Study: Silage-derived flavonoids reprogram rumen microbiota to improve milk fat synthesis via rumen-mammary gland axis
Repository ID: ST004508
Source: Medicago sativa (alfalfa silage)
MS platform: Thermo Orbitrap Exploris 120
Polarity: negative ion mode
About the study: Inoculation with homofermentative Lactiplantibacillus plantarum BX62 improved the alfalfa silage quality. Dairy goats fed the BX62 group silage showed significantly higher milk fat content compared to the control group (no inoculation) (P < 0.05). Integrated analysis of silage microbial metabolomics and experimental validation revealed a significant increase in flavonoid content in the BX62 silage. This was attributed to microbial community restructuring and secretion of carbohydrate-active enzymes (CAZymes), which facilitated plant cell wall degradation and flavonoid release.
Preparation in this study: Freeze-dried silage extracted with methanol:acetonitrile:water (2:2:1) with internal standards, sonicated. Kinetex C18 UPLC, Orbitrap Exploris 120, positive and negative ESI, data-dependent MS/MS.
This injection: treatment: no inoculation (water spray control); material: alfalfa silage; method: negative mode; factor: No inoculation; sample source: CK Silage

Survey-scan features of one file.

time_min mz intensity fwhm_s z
0.51 284.0979 1.1e6 4 -
0.51 202.0711 3.5e6 6 -
0.51 162.8383 2.1e6 7 -
0.52 340.1020 6.6e6 5 1
0.52 382.0801 1.1e6 5 -
0.53 277.1180 2.7e6 3 -
0.53 159.0654 2.1e6 10 -
0.53 160.8412 1.8e6 7 -
0.53 189.0760 1.1e6 6 -
0.53 410.0753 9.4e5 5 -
0.54 323.1331 2.8e6 5 -
0.55 321.0711 2.6e6 5 1
0.55 89.0205 4.2e6 9 -
0.55 117.0144 3.3e6 5 -
0.57 117.0549 1.6e6 3 -
0.57 223.0811 1.5e6 31 -
0.57 289.0527 1.6e6 10 -
0.58 213.0758 4.0e6 5 1
0.59 336.1286 9.9e5 6 -
0.59 257.0267 2.7e6 5 -
0.61 165.0299 1.4e6 3 -
0.62 274.0919 6.5e6 2 1
0.62 312.1550 5.6e6 2 1
0.62 219.0764 4.3e6 3 1
0.62 268.1290 4.2e6 2 1
0.62 214.0711 3.5e6 3 -
0.62 312.1075 3.3e6 2 1
0.62 298.1394 3.3e6 2 -
0.62 282.1446 3.0e6 2 -
0.62 211.0714 2.8e6 2 -
0.62 181.0973 2.7e6 2 -
0.62 215.0551 2.5e6 2 -
0.62 288.1551 2.2e6 2 -
0.62 356.1445 2.1e6 4 -
0.62 279.1338 2.0e6 2 -
0.62 145.0499 1.8e6 3 -
0.62 244.1291 1.8e6 2 -
0.62 291.0885 1.7e6 2 -
0.62 250.0570 1.5e6 3 -
0.62 273.1079 1.4e6 4 -
0.62 342.1654 1.4e6 2 -
0.62 211.1077 1.4e6 2 -
0.62 231.1338 1.4e6 2 -
0.62 255.0970 1.3e6 3 -
0.62 215.1390 1.2e6 2 -
0.62 235.0809 1.1e6 3 -
0.62 201.1234 1.1e6 2 -
0.62 443.2856 9.6e5 2 -
0.63 329.1493 7.3e6 2 1
0.63 291.1072 6.8e6 2 1
0.63 217.0608 6.2e6 3 -
0.63 147.0445 5.5e6 2 1
0.63 340.1860 5.4e6 2 1
0.63 358.1491 5.2e6 3 1
0.63 340.1497 4.8e6 2 1
0.63 293.1493 3.3e6 3 1
0.63 367.1230 3.1e6 2 -
0.63 186.0398 3.1e6 15 -
0.63 236.0954 3.0e6 2 1
0.63 322.1395 3.0e6 4 1
0.63 180.0657 2.6e6 3 -
0.63 279.0973 2.6e6 2 -
0.63 316.1498 2.5e6 3 -
0.63 427.2544 2.4e6 2 -
0.63 293.1131 2.3e6 2 -
0.63 395.0271 2.3e6 19 -
0.63 144.0659 2.2e6 5 -
0.63 286.1760 2.1e6 2 -
0.63 351.1304 1.9e6 3 -
0.63 258.1448 1.7e6 2 -
0.63 120.0118 1.7e6 2 -
0.63 340.1246 1.7e6 2 -
0.63 197.0445 1.7e6 2 -
0.63 330.2018 1.7e6 2 -
0.63 326.1230 1.7e6 3 -
0.63 371.0963 1.6e6 7 -
0.63 187.0603 1.6e6 6 -
0.63 251.1029 1.5e6 2 -
0.63 344.1811 1.5e6 2 -
0.63 519.1811 1.4e6 2 -
0.63 443.1023 1.4e6 2 -
0.63 233.0655 1.3e6 3 -
0.63 432.2331 1.2e6 2 -
0.63 196.0605 1.2e6 3 -
0.63 244.0815 1.1e6 7 -
0.63 257.1131 1.1e6 3 -
0.63 337.1128 1.1e6 2 -
0.63 300.1916 1.0e6 3 -
0.63 261.0505 9.9e5 2 -
0.63 165.0546 9.8e5 4 -
0.63 227.0316 9.6e5 3 -
0.63 205.0708 9.5e5 3 -
0.63 548.1468 9.4e5 2 -
0.63 310.1758 6.2e6 3 1
0.63 156.0658 5.7e6 3 1
0.63 235.0713 5.2e6 3 1
0.63 221.0921 4.1e6 3 -
0.63 202.0711 2.5e6 4 -
0.63 320.1337 2.5e6 3 -
0.63 396.1252 2.4e6 2 -
